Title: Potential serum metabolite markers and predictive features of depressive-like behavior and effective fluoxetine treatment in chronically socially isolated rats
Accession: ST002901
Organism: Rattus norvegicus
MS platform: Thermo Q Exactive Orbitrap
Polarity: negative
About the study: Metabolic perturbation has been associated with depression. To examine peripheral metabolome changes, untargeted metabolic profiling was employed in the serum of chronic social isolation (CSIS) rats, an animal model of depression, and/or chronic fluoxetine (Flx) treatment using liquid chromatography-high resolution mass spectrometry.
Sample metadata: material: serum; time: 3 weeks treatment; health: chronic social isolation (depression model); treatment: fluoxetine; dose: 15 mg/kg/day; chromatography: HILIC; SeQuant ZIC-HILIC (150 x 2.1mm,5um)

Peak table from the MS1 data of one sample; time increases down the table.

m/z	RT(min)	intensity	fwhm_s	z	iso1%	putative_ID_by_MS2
242.9968	2.28	1.4e6	13	-	-	C9H7O6S-
91.0293	2.28	6.9e5	13	-	-
161.0465	2.33	3.7e6	13	1	6	C6H9O5-
181.0515	2.39	5.2e6	10	1	9
222.0810	2.39	3.7e6	10	1	7
188.0031	2.50	3.2e6	13	1	5
61.9882	2.50	8.9e5	23	-	-
160.0625	2.55	1.6e6	13	1	7
607.4214	2.61	1.5e6	17	1	35
273.0726	2.67	1.1e6	13	-	-
263.0438	2.67	7.6e5	13	-	-
227.0677	2.67	7.4e5	13	-	-
256.0649	2.67	6.0e5	17	1	13
87.0093	2.72	6.9e6	23	1	3
579.3902	2.72	6.1e6	13	1	37
115.0049	2.72	7.4e5	13	-	-
204.9816	2.72	7.0e5	17	-	-	C6H5O6S-
61.9882	2.78	2.3e6	36	-	-
165.0235	2.78	1.7e6	16	1	5
137.0367	2.78	7.0e5	10	-	-
337.0540	2.83	2.4e6	13	1	13
551.3584	2.83	2.0e6	13	1	35
134.0502	2.89	6.0e5	10	-	-
128.0366	2.94	3.1e7	16	1	6
273.0074	2.94	1.5e7	13	1	11
226.0184	2.94	5.8e6	16	1	10
242.9969	2.94	4.3e6	13	1	10	C9H7O6S-
182.0467	2.94	2.9e6	16	1	8
82.9545	2.94	1.4e6	13	-	-
257.0780	2.94	1.3e6	16	1	11
193.0511	2.94	1.2e6	16	1	11
138.0571	2.94	6.1e5	16	1	9
464.3012	2.94	5.9e5	13	1	27
514.0113	2.94	5.6e5	16	1	25
119.0514	2.94	5.3e5	16	1	11
239.9975	2.99	2.8e6	13	1	10	C9H6NO5S-
215.1043	2.99	1.0e6	13	1	10	C9H16N2O4 [M-H]-
161.0466	2.99	7.8e5	16	-	-
160.0413	2.99	7.6e5	16	-	-
179.0028	2.99	5.7e5	13	-	-
268.9971	2.99	5.5e5	13	-	-
90.0283	3.05	2.2e6	32	-	-
160.0447	3.05	9.1e5	16	-	-
242.0131	3.15	9.4e5	16	1	9	C9H8NO5S-
245.0126	3.21	6.6e6	19	1	9
110.9771	3.26	2.4e6	19	-	-
206.0463	3.26	7.9e5	13	1	9
126.9063	3.42	3.2e7	16	-	-
242.9968	3.42	3.3e6	19	-	-	C9H7O6S-
226.0184	3.47	1.8e7	13	1	9
128.0366	3.47	1.8e7	16	1	5
246.9918	3.47	1.2e7	16	1	7
261.0072	3.47	1.1e7	13	1	8
297.0977	3.47	5.3e6	16	1	16
117.0207	3.47	3.8e6	13	1	6
73.0296	3.47	1.6e6	19	1	5
333.0073	3.47	1.5e6	13	-	-
621.4012	3.47	1.1e6	13	1	35
103.0411	3.47	1.1e6	19	-	-
171.0420	3.47	1.1e6	16	-	-
89.0279	3.47	1.0e6	16	-	-
103.0047	3.47	9.3e5	38	-	-
161.0464	3.47	8.6e5	16	-	-
119.0407	3.47	7.1e5	16	-	-
323.0592	3.47	6.7e5	13	-	-
89.0250	3.53	1.3e8	19	1	2
119.0362	3.53	8.7e7	16	1	4
61.9882	3.53	8.9e6	16	-	-
167.0358	3.53	2.4e6	13	1	9
147.0310	3.53	2.2e6	19	1	7	C5H7O5-
129.0570	3.53	2.1e6	13	1	7
216.9904	3.53	1.8e6	16	1	10
133.0519	3.53	1.3e6	16	1	10
115.0050	3.53	1.3e6	13	-	-
160.0447	3.53	1.2e6	13	-	-
88.0127	3.53	9.0e5	13	1	9
115.0414	3.53	8.6e5	16	-	-
225.0883	3.53	6.6e5	13	-	-	C10H13N2O4-
126.9371	3.53	6.5e5	19	-	-
145.0517	3.53	5.6e5	13	-	-
284.9684	3.53	5.3e5	13	-	-
75.0089	3.53	5.3e5	16	-	-
216.9817	3.58	4.4e8	16	1	7
189.0412	3.58	3.8e7	13	1	6
137.0255	3.58	2.2e7	16	1	0
242.0131	3.58	1.2e7	13	1	10
194.0465	3.58	1.1e7	13	1	9	C9H8NO4-
275.0229	3.58	6.0e6	13	1	8	Dihydro-ferulic acid sulfate, C10H12O7S [M-H]-
117.0207	3.58	3.4e6	13	1	7
172.9921	3.58	3.3e6	16	1	6
138.0289	3.58	2.1e6	16	1	8
93.0352	3.58	1.5e6	13	-	-
89.0231	3.58	1.5e6	16	-	-
129.0206	3.58	9.1e5	13	-	-
273.0073	3.58	8.9e5	16	-	-
96.9610	3.58	8.5e5	13	-	-
210.0085	3.58	7.3e5	16	-	-
174.0177	3.58	6.5e5	13	-	-
122.9771	3.58	5.3e5	22	-	-
61.9882	3.63	7.4e6	22	-	-
